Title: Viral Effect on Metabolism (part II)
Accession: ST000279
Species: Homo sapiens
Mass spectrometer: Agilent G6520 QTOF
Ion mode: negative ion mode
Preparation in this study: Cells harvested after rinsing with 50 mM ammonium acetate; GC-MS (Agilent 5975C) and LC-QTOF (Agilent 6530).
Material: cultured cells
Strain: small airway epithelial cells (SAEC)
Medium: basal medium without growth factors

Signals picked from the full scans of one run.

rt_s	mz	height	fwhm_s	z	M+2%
921	490.303	1.9e3	8	-	-
921	359.200	1.5e3	23	-	-
923	383.121	1.2e3	9	-	-
924	271.077	2.3e3	11	-	-
924	230.992	2.3e3	94	-	-
924	263.105	1.9e3	70	-	-
924	338.973	1.8e3	29	-	-
924	254.023	1.7e3	40	-	-
924	430.250	1.6e3	97	-	-
925	186.978	1.6e3	17	-	-
925	286.102	1.5e3	9	-	-
925	345.011	1.5e3	16	-	-
925	203.057	1.5e3	14	-	-
925	472.263	1.5e3	41	-	-
925	566.313	1.3e3	15	-	-
926	460.299	2.1e3	7	-	-
926	297.198	1.6e3	16	-	-
926	261.060	1.2e3	10	-	-
927	446.274	2.0e3	43	-	-
927	406.248	1.8e3	71	-	-
927	344.006	1.6e3	9	-	-
927	538.328	1.4e3	32	-	-
927	601.352	1.2e3	87	1	-
928	501.269	1.5e3	34	-	-
928	122.969	1.4e3	83	-	-
928	495.281	1.2e3	20	-	-
929	406.250	2.3e3	11	-	-
929	116.962	2.0e3	125	-	-
929	210.918	1.5e3	62	-	-
930	217.104	1.7e3	30	-	-
930	513.286	1.5e3	35	-	-
930	637.349	1.4e3	5	-	-
930	145.046	1.4e3	4	-	-
930	191.056	1.3e3	20	-	-
930	311.173	1.3e3	19	-	-
930	210.974	1.2e3	74	-	-
931	420.253	1.6e3	13	-	-
931	221.027	1.6e3	10	-	-
931	189.074	1.5e3	17	-	-
931	203.091	1.5e3	20	-	-
931	464.290	1.4e3	22	-	-
931	286.105	1.3e3	7	-	-
931	491.287	1.2e3	5	-	-
931	171.103	1.2e3	87	-	-
932	477.324	2.2e3	42	-	-
933	195.035	2.0e3	51	-	-
933	145.050	1.7e3	4	-	-
933	492.322	1.3e3	19	-	-
934	292.893	1.7e3	49	-	-
934	194.988	1.6e3	19	-	-
934	303.218	1.3e3	35	-	-
935	490.297	1.8e3	19	-	-
935	431.272	1.6e3	20	-	-
936	460.307	2.3e3	31	-	-
936	225.076	1.8e3	8	-	-
936	194.984	1.4e3	35	-	-
936	478.305	1.2e3	23	-	-
937	180.993	2.0e3	67	-	-
937	277.059	1.6e3	24	-	-
937	485.270	1.3e3	12	-	-
937	201.114	1.2e3	12	-	-
937	451.303	1.2e3	27	-	-
938	263.038	1.9e3	18	-	-
938	502.338	1.4e3	12	-	-
939	71.015	1.6e3	10	-	-
939	336.899	1.3e3	89	-	-
940	375.181	1.6e3	29	-	-
940	637.352	1.5e3	36	1	-
941	490.304	1.8e3	12	-	-
941	451.311	1.4e3	30	-	-
942	423.323	2.1e3	75	-	-
942	144.993	1.9e3	14	-	-
942	301.236	1.6e3	89	-	-
942	471.262	1.3e3	6	-	-
943	271.081	2.4e3	74	-	-
943	221.029	1.6e3	22	-	-
943	359.201	1.3e3	57	-	-
943	491.293	1.3e3	13	-	-
944	415.278	1.9e3	58	-	-
944	287.233	1.6e3	9	-	-
944	511.301	1.5e3	25	-	-
944	457.286	1.3e3	12	-	-
944	366.225	1.2e3	5	-	-
944	347.005	1.2e3	8	-	-
944	429.263	1.2e3	58	-	-
945	312.988	1.7e3	34	-	-
945	511.294	1.5e3	16	-	-
945	299.221	1.4e3	55	-	-
946	325.021	2.2e3	37	-	-
946	361.191	1.4e3	24	-	-
946	471.268	1.3e3	28	-	-
947	330.990	1.9e3	33	-	-
947	307.007	1.2e3	10	-	-
948	419.271	2.3e3	40	-	-
948	610.348	1.2e3	13	-	-
948	385.093	1.2e3	6	-	-
949	490.301	1.5e3	42	-	-
949	255.022	1.5e3	17	-	-
949	538.330	1.4e3	56	-	-
949	233.925	1.2e3	67	-	-
949	478.313	1.2e3	17	-	-
950	287.231	1.7e3	5	-	-
950	180.995	1.5e3	18	-	-
950	267.042	1.5e3	13	-	-
950	345.087	1.3e3	19	-	-
951	462.289	1.8e3	62	-	-
951	698.123	1.6e3	11	-	-
951	329.028	1.3e3	38	-	-
951	343.021	1.2e3	7	-	-
952	138.983	2.0e3	9	-	-
952	786.153	1.4e3	12	-	-
953	351.097	1.7e3	13	-	-
953	404.230	1.4e3	6	-	-
953	289.120	1.3e3	14	-	-
953	472.252	1.2e3	7	-	-
954	457.287	1.3e3	10	-	-
954	280.986	1.3e3	42	-	-
955	363.011	2.0e3	6	-	-
955	327.018	1.3e3	29	-	-
956	127.078	1.4e3	13	-	-
956	470.257	1.2e3	5	-	-
957	230.991	1.8e3	37	-	-
957	134.917	1.7e3	12	-	-
957	391.570	1.5e3	10	-	-
957	286.105	1.3e3	8	-	-
957	697.346	1.2e3	11	-	-
958	436.278	1.7e3	25	-	-
958	292.892	1.5e3	43	-	-
959	171.100	1.5e3	27	-	-
959	311.171	1.2e3	10	-	-
960	180.993	1.6e3	33	-	-
960	254.024	1.3e3	5	-	-
960	470.253	1.3e3	7	-	-
960	478.317	1.2e3	9	-	-
961	288.955	1.6e3	12	-	-
962	287.225	1.8e3	13	-	-
962	270.939	1.4e3	21	-	-
962	211.064	1.3e3	45	-	-
963	460.308	1.9e3	29	-	-
963	221.031	1.4e3	10	-	-
964	351.094	1.6e3	13	-	-
964	420.258	1.6e3	20	-	-
965	477.330	2.1e3	44	-	-
965	186.984	1.5e3	7	-	-
965	464.298	1.4e3	17	-	-
965	254.021	1.2e3	6	-	-
966	511.297	1.4e3	22	-	-
966	361.195	1.2e3	5	-	-
967	287.230	1.7e3	8	-	-
967	263.041	1.7e3	25	-	-
967	492.327	1.4e3	20	-	-
967	446.267	1.4e3	6	-	-
969	286.101	1.5e3	61	-	-
969	502.345	1.3e3	41	-	-
970	423.323	1.7e3	45	-	-
970	261.128	1.7e3	26	-	-
971	346.057	1.6e3	9	-	-
971	361.190	1.3e3	23	-	-
972	418.252	2.2e3	31	-	-
972	210.914	1.6e3	23	-	-
973	477.324	1.9e3	6	-	-
974	225.079	1.4e3	31	-	-
974	420.263	1.4e3	14	-	-
974	451.312	1.3e3	21	-	-
977	171.102	1.2e3	29	-	-
978	247.060	2.3e3	14	-	-
978	478.314	1.3e3	29	-	-
979	77.120	1.2e3	17	-	-
980	143.012	2.1e3	14	-	-
982	511.310	1.4e3	11	-	-
982	492.328	1.4e3	19	-	-
982	369.001	1.3e3	9	-	-
983	230.990	1.5e3	7	-	-
984	583.345	2.2e3	15	-	-
984	337.234	1.5e3	25	-	-
985	464.299	1.2e3	7	-	-
986	419.274	1.8e3	10	-	-
987	291.215	2.1e3	112	-	-
987	431.277	1.6e3	47	-	-
987	457.291	1.5e3	24	-	-
988	232.179	1.8e3	86	-	-
989	347.210	2.0e3	10	-	-
990	451.312	1.3e3	12	-	-
991	474.291	1.3e3	18	-	-
993	240.882	1.8e3	4	-	-
993	181.005	1.2e3	6	-	-
994	156.956	2.4e3	6	-	-
994	174.070	2.3e3	6	-	-
994	271.044	2.2e3	6	-	-
994	227.213	1.7e3	6	-	-
994	259.238	1.3e3	6	-	-
994	225.090	1.2e3	6	-	-
995	414.273	2.2e3	5	-	-
995	171.148	2.1e3	6	-	-
995	210.928	1.6e3	5	-	-
995	303.233	1.6e3	4	-	-
995	538.354	1.5e3	5	-	-
995	143.117	1.4e3	6	-	-
995	430.269	1.2e3	4	-	-
996	293.193	2.4e3	5	-	-
